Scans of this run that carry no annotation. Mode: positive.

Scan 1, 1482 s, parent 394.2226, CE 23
177.782 [1000]
275.319 [920]
323.675 [983]
352.010 [916]

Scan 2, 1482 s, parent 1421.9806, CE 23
148.024 [278]
253.221 [348]
287.272 [331]
417.830 [312]
1421.982 [1000]

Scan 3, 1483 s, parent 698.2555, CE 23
82.945 [320]
167.055 [353]
219.999 [286]
239.095 [1000]
295.103 [797]
341.348 [279]
369.123 [844]
372.391 [284]
397.920 [339]
461.666 [285]
528.799 [291]
616.495 [327]

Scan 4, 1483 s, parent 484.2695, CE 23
53.007 [323]
79.891 [315]
123.962 [337]
131.887 [314]
161.125 [282]
180.888 [341]
194.941 [349]
201.758 [292]
221.949 [298]
480.159 [392]
484.274 [1000]

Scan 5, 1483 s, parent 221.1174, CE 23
90.977 [388]
129.085 [48]
157.180 [59]
211.092 [57]
221.117 [1000]

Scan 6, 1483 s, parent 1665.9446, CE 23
155.237 [880]
177.099 [759]
195.926 [801]
229.333 [805]
249.570 [782]
294.735 [821]
312.743 [856]
322.912 [789]
324.258 [866]
344.654 [829]
667.714 [891]
1373.052 [876]
1399.728 [867]
1538.903 [1000]

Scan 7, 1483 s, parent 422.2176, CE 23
146.067 [996]
174.076 [929]
208.136 [1000]
242.172 [984]
388.865 [970]

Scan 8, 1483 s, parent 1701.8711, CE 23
321.117 [918]
393.823 [801]
652.659 [807]
800.861 [839]
1188.255 [902]
1296.726 [1000]

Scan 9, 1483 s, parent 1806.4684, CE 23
403.391 [777]
595.246 [678]
610.241 [614]
624.364 [702]
732.587 [1000]
927.656 [797]
1198.618 [826]
1370.354 [800]
1563.162 [974]
1599.153 [721]

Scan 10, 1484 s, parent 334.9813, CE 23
52.898 [402]
125.028 [513]
134.020 [466]
205.024 [1000]
249.009 [454]
260.876 [468]

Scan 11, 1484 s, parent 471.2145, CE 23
52.078 [205]
56.962 [160]
84.074 [182]
125.123 [211]
158.970 [229]
162.844 [189]
200.165 [227]
220.839 [182]
358.919 [203]
360.994 [194]
471.213 [1000]

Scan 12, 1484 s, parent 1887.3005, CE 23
152.054 [840]
179.386 [875]
232.397 [924]
297.277 [845]
303.852 [797]
394.297 [769]
527.393 [799]
558.549 [813]
627.465 [910]
654.608 [911]
721.293 [1000]

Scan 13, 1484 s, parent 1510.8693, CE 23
234.232 [824]
365.261 [835]
371.942 [1000]
389.445 [821]
970.552 [895]

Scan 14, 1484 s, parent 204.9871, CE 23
56.037 [79]
88.978 [159]
109.085 [76]
150.102 [78]
175.929 [87]
204.987 [1000]

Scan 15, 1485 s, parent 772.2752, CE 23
91.057 [518]
93.922 [497]
187.170 [590]
219.164 [516]
221.084 [640]
295.104 [1000]
369.122 [598]
579.186 [688]
632.173 [658]

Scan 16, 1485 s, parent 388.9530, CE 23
58.588 [941]
66.275 [836]
89.144 [1000]
99.269 [928]
120.853 [863]
246.711 [997]

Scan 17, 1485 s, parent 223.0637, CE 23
87.089 [108]
176.083 [92]
207.033 [114]
223.064 [1000]

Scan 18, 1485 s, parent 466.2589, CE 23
59.015 [147]
117.023 [172]
168.825 [149]
203.085 [1000]
218.264 [154]
309.125 [137]
324.342 [200]
388.740 [147]

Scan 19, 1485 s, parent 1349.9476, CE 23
144.037 [859]
232.017 [948]
233.861 [843]
243.841 [820]
307.081 [871]
310.302 [837]
389.099 [773]
474.571 [873]
898.608 [927]
1123.864 [1000]
1194.874 [916]

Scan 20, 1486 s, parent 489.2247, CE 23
73.011 [52]
131.103 [54]
229.180 [63]
282.751 [53]
418.996 [109]
489.225 [1000]

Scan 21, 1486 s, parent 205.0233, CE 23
57.956 [88]
88.978 [287]
205.023 [1000]

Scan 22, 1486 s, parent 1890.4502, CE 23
214.776 [842]
242.990 [917]
271.764 [875]
363.132 [927]
365.941 [893]
372.600 [907]
409.163 [873]
513.412 [844]
594.464 [947]
740.652 [892]
1088.552 [1000]

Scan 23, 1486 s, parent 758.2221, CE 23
149.045 [90]
221.085 [105]
225.043 [77]
239.095 [194]
281.051 [333]
295.104 [72]
299.062 [1000]
341.018 [80]
355.070 [420]
359.028 [372]
415.037 [456]
429.089 [615]
503.107 [588]
758.223 [48]

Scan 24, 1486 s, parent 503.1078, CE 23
87.049 [152]
134.003 [161]
141.039 [190]
149.045 [409]
167.056 [388]
170.053 [153]
281.051 [218]
299.061 [1000]
359.029 [351]
415.038 [696]

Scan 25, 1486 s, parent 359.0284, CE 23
51.904 [158]
111.850 [169]
164.984 [166]
203.085 [1000]
231.751 [157]
283.308 [146]
290.025 [153]
356.874 [160]
359.029 [193]

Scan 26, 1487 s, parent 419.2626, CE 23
132.823 [613]
138.954 [540]
205.992 [570]
266.283 [550]
282.906 [1000]
346.932 [587]

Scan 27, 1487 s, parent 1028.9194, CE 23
169.936 [1000]
192.998 [812]
202.900 [964]
404.355 [933]
731.706 [931]

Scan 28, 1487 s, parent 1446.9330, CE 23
203.098 [864]
249.248 [942]
351.162 [890]
414.265 [868]
459.683 [877]
472.560 [911]
839.953 [840]
911.083 [1000]

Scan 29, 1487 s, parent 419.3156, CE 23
51.376 [744]
51.841 [686]
55.339 [1000]
60.802 [838]
61.289 [700]
73.278 [660]
80.984 [699]
144.314 [677]
157.752 [721]
305.303 [757]
350.891 [849]

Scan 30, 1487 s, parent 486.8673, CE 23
56.934 [940]
77.998 [918]
95.915 [933]
111.939 [839]
111.957 [873]
155.053 [966]
244.008 [1000]
266.296 [984]

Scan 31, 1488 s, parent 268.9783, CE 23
51.060 [804]
87.139 [823]
103.445 [771]
111.669 [794]
121.796 [1000]
221.202 [822]

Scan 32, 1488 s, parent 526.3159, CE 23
59.008 [849]
84.903 [1000]
90.859 [952]
111.013 [945]
299.911 [930]
312.676 [899]
351.327 [939]
455.457 [937]

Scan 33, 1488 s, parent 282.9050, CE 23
52.946 [921]
85.076 [890]
156.023 [938]
244.857 [1000]

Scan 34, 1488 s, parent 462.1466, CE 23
52.702 [954]
67.240 [901]
69.531 [883]
77.312 [937]
80.285 [919]
82.280 [944]
93.247 [991]
127.225 [909]
128.295 [927]
153.162 [940]
154.462 [908]
198.818 [1000]
336.677 [933]

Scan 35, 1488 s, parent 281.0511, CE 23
71.085 [480]
75.925 [417]
140.155 [470]
281.051 [1000]

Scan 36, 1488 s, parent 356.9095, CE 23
68.910 [231]
73.047 [253]
177.063 [223]
203.085 [1000]
287.007 [345]

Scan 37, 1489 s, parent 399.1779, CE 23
56.117 [23]
61.472 [21]
74.101 [24]
93.798 [22]
112.708 [24]
113.095 [24]
133.368 [21]
186.304 [21]
186.488 [25]
249.377 [22]
262.421 [26]
399.178 [1000]

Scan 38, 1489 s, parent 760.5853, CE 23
281.052 [405]
299.062 [1000]
300.062 [472]
301.058 [540]
355.070 [379]
357.068 [327]
361.027 [321]
417.035 [385]
429.089 [322]
430.087 [408]
431.086 [608]
504.108 [324]
505.106 [775]
506.106 [266]

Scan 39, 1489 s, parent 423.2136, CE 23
81.037 [69]
100.998 [78]
164.835 [77]
412.342 [66]
423.214 [1000]

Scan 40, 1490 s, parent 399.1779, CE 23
115.961 [919]
116.864 [860]
165.907 [934]
198.143 [903]
333.273 [1000]

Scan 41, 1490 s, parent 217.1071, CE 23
72.880 [166]
123.136 [140]
155.070 [384]
215.081 [133]
217.106 [1000]

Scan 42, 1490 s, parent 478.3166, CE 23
72.940 [926]
141.104 [1000]
309.879 [905]
400.312 [866]

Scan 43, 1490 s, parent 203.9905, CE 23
149.886 [132]
170.888 [128]
203.991 [1000]

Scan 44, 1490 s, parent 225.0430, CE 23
51.989 [195]
55.896 [205]
193.911 [212]
225.043 [1000]

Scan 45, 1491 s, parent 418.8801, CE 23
169.023 [604]
202.066 [1000]
229.983 [647]
282.906 [895]
350.891 [806]

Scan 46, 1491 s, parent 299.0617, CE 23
72.879 [661]
105.076 [750]
217.245 [697]
281.051 [790]
299.062 [1000]

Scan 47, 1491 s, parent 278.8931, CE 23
75.924 [734]
112.066 [930]
133.056 [908]
142.835 [935]
202.106 [831]
223.939 [1000]

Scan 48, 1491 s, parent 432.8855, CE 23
111.027 [867]
193.223 [792]
214.796 [1000]
228.815 [989]
397.412 [957]

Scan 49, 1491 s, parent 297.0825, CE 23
56.003 [934]
61.010 [842]
191.962 [950]
261.165 [1000]

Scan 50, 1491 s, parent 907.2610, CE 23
140.823 [750]
150.810 [852]
175.068 [791]
223.134 [811]
355.070 [1000]
401.719 [790]
430.086 [947]
692.242 [757]

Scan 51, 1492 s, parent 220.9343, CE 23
90.977 [1000]
160.875 [154]

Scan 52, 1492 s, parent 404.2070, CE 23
51.281 [677]
51.367 [677]
54.287 [936]
57.390 [667]
62.683 [740]
68.976 [760]
75.624 [661]
82.607 [1000]
89.383 [756]
125.061 [700]
161.418 [772]
174.561 [810]
303.182 [826]

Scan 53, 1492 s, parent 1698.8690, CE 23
167.674 [856]
333.213 [811]
367.557 [831]
469.375 [766]
490.570 [745]
550.700 [793]
616.351 [771]
660.615 [792]
1052.590 [1000]

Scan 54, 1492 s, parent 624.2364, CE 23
112.876 [895]
118.093 [827]
124.094 [946]
239.095 [1000]
295.104 [958]
400.663 [827]
509.576 [905]
541.241 [846]

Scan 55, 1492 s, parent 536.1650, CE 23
87.991 [190]
142.118 [191]
149.186 [224]
149.940 [213]
237.193 [198]
281.051 [254]
299.062 [1000]
415.036 [434]
503.106 [339]

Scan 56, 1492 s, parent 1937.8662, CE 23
158.762 [798]
167.006 [782]
197.265 [754]
298.167 [847]
310.612 [808]
612.345 [743]
913.960 [1000]
1140.392 [906]
1568.942 [998]

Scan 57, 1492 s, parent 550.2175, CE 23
71.059 [206]
128.879 [204]
165.943 [196]
203.085 [1000]
414.848 [222]

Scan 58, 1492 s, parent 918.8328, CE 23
203.816 [681]
370.913 [756]
417.376 [1000]
675.036 [844]

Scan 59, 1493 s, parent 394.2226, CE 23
54.979 [809]
79.009 [858]
92.103 [846]
95.018 [825]
188.208 [821]
194.792 [1000]
303.878 [837]

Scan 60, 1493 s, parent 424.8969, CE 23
56.060 [1000]
123.957 [904]
226.938 [961]
305.368 [980]
360.779 [927]

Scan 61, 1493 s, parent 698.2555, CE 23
88.978 [277]
128.136 [278]
164.899 [287]
209.231 [253]
221.085 [644]
225.043 [302]
239.095 [1000]
295.102 [610]
299.061 [302]
346.413 [244]
355.069 [265]
369.122 [617]
609.647 [263]
654.816 [276]

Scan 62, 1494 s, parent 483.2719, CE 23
52.936 [752]
88.978 [927]
103.868 [839]
216.794 [851]
219.092 [866]
253.045 [936]
327.727 [864]
424.439 [1000]

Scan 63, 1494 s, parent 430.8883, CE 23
103.927 [296]
153.032 [292]
270.747 [277]
300.359 [280]
319.058 [317]
360.029 [516]
361.026 [1000]

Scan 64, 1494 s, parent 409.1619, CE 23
55.630 [333]
89.049 [329]
96.342 [375]
104.150 [338]
110.169 [357]
112.156 [357]
120.184 [327]
141.339 [311]
164.474 [374]
255.714 [386]
257.655 [353]
289.471 [332]
322.490 [407]
409.163 [1000]

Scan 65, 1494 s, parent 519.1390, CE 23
55.030 [340]
120.010 [345]
299.062 [1000]
415.036 [364]
443.194 [356]

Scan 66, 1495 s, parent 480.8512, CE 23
73.107 [829]
75.983 [787]
168.153 [716]
191.795 [800]
239.175 [689]
252.279 [767]
361.316 [1000]
379.877 [916]

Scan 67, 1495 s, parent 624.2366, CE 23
85.019 [952]
99.938 [903]
220.270 [975]
446.250 [1000]
553.209 [961]
610.588 [950]

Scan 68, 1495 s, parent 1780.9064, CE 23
153.073 [814]
299.960 [771]
349.115 [1000]
680.711 [963]
864.914 [902]

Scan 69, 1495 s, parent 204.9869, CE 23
47.914 [99]
88.978 [139]
166.185 [104]
204.987 [1000]

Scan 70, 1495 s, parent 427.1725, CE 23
64.889 [213]
110.012 [203]
153.961 [176]
173.827 [194]
193.244 [165]
356.104 [186]
427.173 [1000]

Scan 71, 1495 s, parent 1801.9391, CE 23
203.370 [829]
243.395 [783]
348.543 [881]
349.534 [867]
370.566 [910]
866.758 [1000]

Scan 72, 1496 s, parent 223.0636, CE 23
54.961 [95]
64.918 [100]
223.064 [1000]

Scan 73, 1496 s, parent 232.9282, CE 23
115.020 [1000]

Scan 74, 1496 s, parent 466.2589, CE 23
63.980 [709]
97.867 [1000]
157.192 [776]
166.163 [855]
219.038 [719]
327.826 [834]

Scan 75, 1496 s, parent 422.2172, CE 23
76.092 [825]
160.008 [827]
341.820 [1000]
401.834 [944]

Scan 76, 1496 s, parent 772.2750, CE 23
80.948 [1000]
126.872 [629]
141.874 [577]
221.085 [782]
233.811 [669]
239.096 [668]
249.147 [552]
295.104 [626]
340.373 [600]
354.753 [666]
370.843 [608]
503.229 [590]
588.570 [619]
680.272 [760]

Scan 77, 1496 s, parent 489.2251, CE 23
103.875 [77]
166.807 [77]
349.652 [68]
363.328 [74]
404.021 [76]
489.226 [1000]

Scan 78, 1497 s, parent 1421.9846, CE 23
231.007 [215]
264.038 [257]
389.773 [216]
547.487 [212]
608.904 [228]
841.842 [233]
1174.145 [214]
1421.980 [1000]

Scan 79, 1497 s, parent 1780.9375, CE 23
160.802 [482]
202.039 [496]
202.088 [1000]
267.711 [490]
315.809 [534]
345.505 [474]
402.640 [469]
445.323 [497]
627.739 [490]
854.038 [493]
1270.136 [490]
1293.023 [520]

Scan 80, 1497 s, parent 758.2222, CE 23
149.045 [125]
167.055 [78]
221.085 [112]
225.043 [92]
239.095 [231]
281.051 [265]
295.103 [90]
299.062 [1000]
341.019 [80]
355.070 [388]
359.029 [399]
415.037 [377]
429.089 [611]
503.107 [593]

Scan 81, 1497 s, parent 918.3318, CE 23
240.258 [1000]
322.807 [792]
330.970 [670]
432.091 [660]
808.772 [825]
830.592 [851]

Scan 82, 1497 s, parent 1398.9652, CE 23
195.109 [917]
310.804 [1000]
566.356 [949]
792.918 [908]
841.847 [992]

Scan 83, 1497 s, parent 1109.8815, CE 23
140.088 [806]
148.933 [944]
290.162 [1000]
522.483 [924]
527.598 [851]
542.772 [868]
586.461 [863]
600.079 [875]
626.836 [836]
667.379 [864]

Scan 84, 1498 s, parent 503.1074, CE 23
64.904 [235]
113.029 [235]
149.045 [247]
239.094 [188]
281.052 [192]
299.062 [1000]
359.028 [250]
415.036 [878]
423.063 [207]
486.330 [206]

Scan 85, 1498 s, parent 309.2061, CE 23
91.999 [863]
132.034 [1000]
141.905 [733]
141.982 [859]
205.024 [801]
207.937 [820]

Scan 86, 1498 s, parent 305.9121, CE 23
51.044 [855]
51.576 [787]
63.840 [914]
72.855 [1000]
74.421 [773]
84.514 [833]
96.401 [847]
98.862 [911]
184.299 [886]

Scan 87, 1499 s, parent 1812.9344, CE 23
163.945 [642]
241.920 [780]
338.153 [683]
365.696 [772]
402.649 [736]
579.676 [859]
640.607 [792]
898.884 [922]
916.514 [827]
1049.157 [1000]
1604.300 [797]

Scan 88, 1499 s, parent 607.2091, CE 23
99.097 [860]
123.146 [992]
124.980 [946]
143.827 [817]
274.938 [897]
312.782 [1000]
540.132 [918]

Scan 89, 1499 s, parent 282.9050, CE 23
91.122 [926]
154.992 [901]
191.895 [1000]
194.825 [833]

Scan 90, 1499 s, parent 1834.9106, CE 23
159.185 [890]
721.173 [1000]

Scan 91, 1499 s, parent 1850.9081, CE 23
196.930 [892]
197.929 [897]
200.721 [1000]
221.398 [861]
320.301 [908]
361.915 [964]
428.771 [968]
442.946 [914]
620.552 [859]
638.768 [929]
919.005 [931]

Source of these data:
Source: Homo sapiens
MS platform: Thermo Orbitrap Exploris 240
Time: 24 hours post infection
Treatment: mock infection
Strain: HFF-hTERT fibroblasts
Material: cultured fibroblast cells
Sample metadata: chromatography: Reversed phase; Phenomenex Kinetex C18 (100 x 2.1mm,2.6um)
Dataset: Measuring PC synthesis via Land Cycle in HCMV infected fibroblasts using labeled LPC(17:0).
